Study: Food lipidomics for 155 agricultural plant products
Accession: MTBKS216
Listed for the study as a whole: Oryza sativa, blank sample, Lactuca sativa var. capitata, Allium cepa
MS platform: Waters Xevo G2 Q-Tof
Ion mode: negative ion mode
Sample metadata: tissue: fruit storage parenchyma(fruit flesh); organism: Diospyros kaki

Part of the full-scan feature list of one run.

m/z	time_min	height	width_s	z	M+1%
804.574	5.19	2.2e2	2	-	-
324.716	5.19	1.6e2	2	-	-
159.978	5.20	2.1e2	3	-	-
812.577	5.20	2.8e2	3	-	-
716.592	5.20	2.0e2	2	-	-
688.565	5.20	2.0e2	2	-	-
101.934	5.20	1.7e2	1	-	-
652.594	5.20	1.7e2	2	-	-
221.847	5.21	2.5e2	3	-	-
699.600	5.21	1.5e2	2	-	-
688.554	5.22	2.9e2	2	-	-
840.581	5.22	2.7e2	2	-	-
698.586	5.22	2.2e2	2	-	-
159.981	5.22	2.0e2	1	-	-
195.811	5.23	3.5e2	7	-	-
243.900	5.23	2.3e2	3	-	-
320.724	5.23	4.1e2	3	-	-
669.449	5.23	3.8e2	2	-	-
137.011	5.23	1.5e2	2	-	-
134.042	5.23	9.4e1	3	-	-
868.595	5.24	1.9e2	2	-	-
101.931	5.24	1.5e2	7	-	-
999.714	5.24	1.9e2	3	-	-
854.569	5.24	1.7e2	2	-	-
146.963	5.24	1.6e2	3	-	-
162.895	5.25	1.5e2	3	-	-
998.711	5.25	1.0e2	2	-	-
134.895	5.25	1.6e2	3	-	-
956.655	5.25	4.0e2	3	-	-
107.024	5.25	2.5e2	1	-	-
943.676	5.26	1.8e2	2	-	-
926.709	5.27	4.3e2	4	-	-
942.617	5.27	2.6e2	2	-	-
902.686	5.28	3.8e2	3	-	-
1020.536	5.28	3.3e2	5	-	-
976.680	5.28	2.5e2	4	-	-
988.602	5.29	3.4e2	4	-	-
882.655	5.29	3.2e2	5	-	-
946.605	5.29	2.0e2	3	-	-
960.605	5.29	3.5e2	5	-	-
984.568	5.29	2.2e2	3	-	-
1057.710	5.29	2.2e2	3	-	-
931.690	5.30	4.8e2	3	-	-
942.638	5.30	3.9e2	5	-	-
1021.526	5.30	2.4e2	6	-	-
973.656	5.30	2.0e2	7	-	-
958.680	5.30	1.7e2	4	-	-
1000.668	5.31	4.0e2	4	-	-
219.846	5.31	3.2e2	5	-	-
133.015	5.31	3.1e2	7	-	-
908.688	5.31	2.2e2	5	-	-
134.037	5.31	1.9e2	4	-	-
994.695	5.31	1.2e2	3	-	-
938.588	5.33	3.2e2	2	-	-
1001.653	5.33	2.2e2	2	-	-
320.713	5.33	1.7e2	5	-	-
946.636	5.33	4.6e2	4	-	-
784.595	5.33	3.3e2	2	-	-
134.896	5.33	2.2e2	3	-	-
130.041	5.33	2.0e2	3	-	-
148.053	5.34	1.7e2	2	-	-
969.519	5.34	9.5e1	4	-	-
136.054	5.35	2.4e2	1	-	-
255.821	5.35	2.3e2	4	-	-
109.045	5.35	4.2e2	3	-	-
134.893	5.35	2.7e2	3	-	-
881.641	5.35	2.3e2	1	-	-
318.721	5.35	1.5e2	4	-	-
134.033	5.35	1.5e2	1	-	-
859.660	5.35	1.2e2	1	-	-
320.718	5.36	3.4e2	2	-	-
146.965	5.36	2.3e2	2	-	-
1003.665	5.36	2.7e2	2	-	-
691.434	5.36	2.5e2	2	-	-
1022.528	5.36	2.0e2	2	-	-
670.471	5.37	2.5e2	2	-	-
717.595	5.37	1.4e2	2	-	-
784.578	5.37	2.0e2	3	-	-
116.927	5.37	1.3e2	4	-	-
137.009	5.38	1.1e2	4	-	-
1033.690	5.38	1.0e2	4	-	-
845.602	5.39	3.6e2	2	-	-
160.842	5.39	1.3e2	2	-	-
695.467	5.40	4.3e2	8	-	-
862.661	5.40	3.4e2	3	-	-
102.930	5.40	2.7e2	2	-	-
697.475	5.41	2.8e2	2	-	-
796.581	5.41	3.7e2	2	-	-
322.714	5.41	2.8e2	8	-	-
691.422	5.41	2.2e2	3	-	-
137.032	5.41	1.7e2	2	-	-
840.587	5.41	1.6e2	2	-	-
857.579	5.41	1.5e2	2	-	-
863.658	5.42	4.6e2	2	-	-
669.448	5.42	3.3e2	8	-	-
670.443	5.42	3.2e2	3	-	-
672.465	5.42	2.1e2	3	-	-
161.912	5.42	1.1e2	2	-	-
225.795	5.42	1.0e2	2	-	-
200.862	5.42	3.2e2	2	-	-
774.588	5.43	3.6e2	2	-	-
796.563	5.43	2.5e2	1	-	-
986.647	5.43	2.2e2	3	-	-
702.585	5.43	4.3e2	2	-	-
696.471	5.44	1.7e2	3	-	-
682.595	5.44	3.8e2	2	-	-
134.038	5.44	1.8e2	5	-	-
700.592	5.44	1.4e2	2	-	-
773.576	5.45	4.7e2	2	-	-
712.612	5.45	3.9e2	3	-	-
713.605	5.45	3.4e2	2	-	-
864.657	5.45	2.2e2	2	-	-
802.570	5.45	1.9e2	2	-	-
197.809	5.45	4.4e2	3	-	-
219.849	5.45	2.7e2	1	-	-
826.591	5.45	4.2e2	2	-	-
889.664	5.45	2.6e2	2	-	-
974.718	5.45	1.6e2	3	-	-
299.202	5.46	2.7e2	3	-	-
133.013	5.46	3.9e2	1	-	-
144.882	5.46	2.9e2	2	-	-
842.583	5.46	1.8e2	1	-	-
666.613	5.46	1.6e2	2	-	-
699.495	5.46	1.2e2	2	-	-
730.601	5.47	2.2e2	2	-	-
134.894	5.47	1.8e2	4	-	-
844.593	5.47	1.6e2	3	-	-
322.720	5.47	2.4e2	2	-	-
142.882	5.47	4.5e2	2	-	-
199.805	5.47	3.1e2	4	-	-
324.709	5.47	2.0e2	4	-	-
318.723	5.47	1.5e2	2	-	-
840.569	5.48	3.4e2	2	-	-
101.933	5.48	2.6e2	3	-	-
666.600	5.48	1.8e2	2	-	-
826.576	5.49	3.6e2	2	-	-
322.711	5.49	3.1e2	1	-	-
134.034	5.49	2.6e2	2	-	-
257.822	5.49	1.9e2	3	-	-
695.485	5.49	3.2e2	2	-	-
798.584	5.50	3.4e2	2	-	-
123.057	5.50	1.9e2	7	-	-
219.846	5.50	4.6e2	4	-	-
195.812	5.50	4.3e2	10	-	-
146.961	5.50	2.6e2	2	-	-
693.446	5.50	1.5e2	2	-	-
136.054	5.50	1.2e2	2	-	-
142.879	5.50	2.4e2	2	-	-
942.704	5.50	1.7e2	1	-	-
1038.535	5.50	1.5e2	3	-	-
872.669	5.50	1.2e2	2	-	-
691.440	5.50	1.1e2	2	-	-
1037.545	5.51	1.6e2	4	-	-
799.598	5.51	1.4e2	2	-	-
990.712	5.51	1.8e2	3	-	-
199.805	5.51	1.7e2	3	-	-
150.064	5.52	1.4e2	2	-	-
958.616	5.52	1.9e2	2	-	-
1018.670	5.53	3.4e2	3	1	71
148.054	5.53	3.0e2	2	-	-
670.464	5.53	1.8e2	4	-	-
133.015	5.53	3.2e2	5	-	-
318.714	5.53	1.5e2	3	-	-
895.669	5.54	3.8e2	5	-	-
955.642	5.54	2.9e2	3	-	-
879.613	5.54	1.7e2	2	-	-
696.470	5.54	1.3e2	2	-	-
957.645	5.54	1.2e2	2	-	-
159.978	5.54	2.4e2	4	-	-
1034.536	5.54	1.5e2	4	-	-
146.966	5.54	1.2e2	1	-	-
148.050	5.55	2.8e2	2	-	-
144.926	5.55	2.3e2	2	-	-
1000.729	5.55	1.5e2	3	-	-
137.009	5.55	3.0e2	2	-	-
187.942	5.55	1.5e2	3	-	-
879.632	5.55	3.6e2	2	1	69
799.594	5.55	2.4e2	3	-	-
940.724	5.55	2.0e2	3	-	-
693.452	5.55	1.2e2	3	-	-
695.463	5.56	4.6e2	4	-	-
109.038	5.56	4.0e2	2	-	-
200.855	5.56	1.7e2	3	-	-
200.864	5.57	3.6e2	2	-	-
130.041	5.57	1.9e2	2	-	-
905.706	5.57	1.8e2	2	-	-
904.689	5.58	3.4e2	2	-	-
860.620	5.58	1.5e2	5	-	-
142.885	5.58	3.3e2	2	-	-
221.845	5.58	3.1e2	3	-	-
863.660	5.58	2.3e2	3	-	-
147.027	5.58	1.0e2	2	-	-
243.898	5.59	1.8e2	3	-	-
691.433	5.60	1.9e2	3	-	-
864.652	5.60	1.6e2	3	-	-
800.607	5.60	9.7e1	2	-	-
299.202	5.60	3.3e2	2	-	-
162.834	5.60	2.7e2	2	-	-
101.935	5.60	1.8e2	2	-	-
872.692	5.60	4.4e2	3	-	-
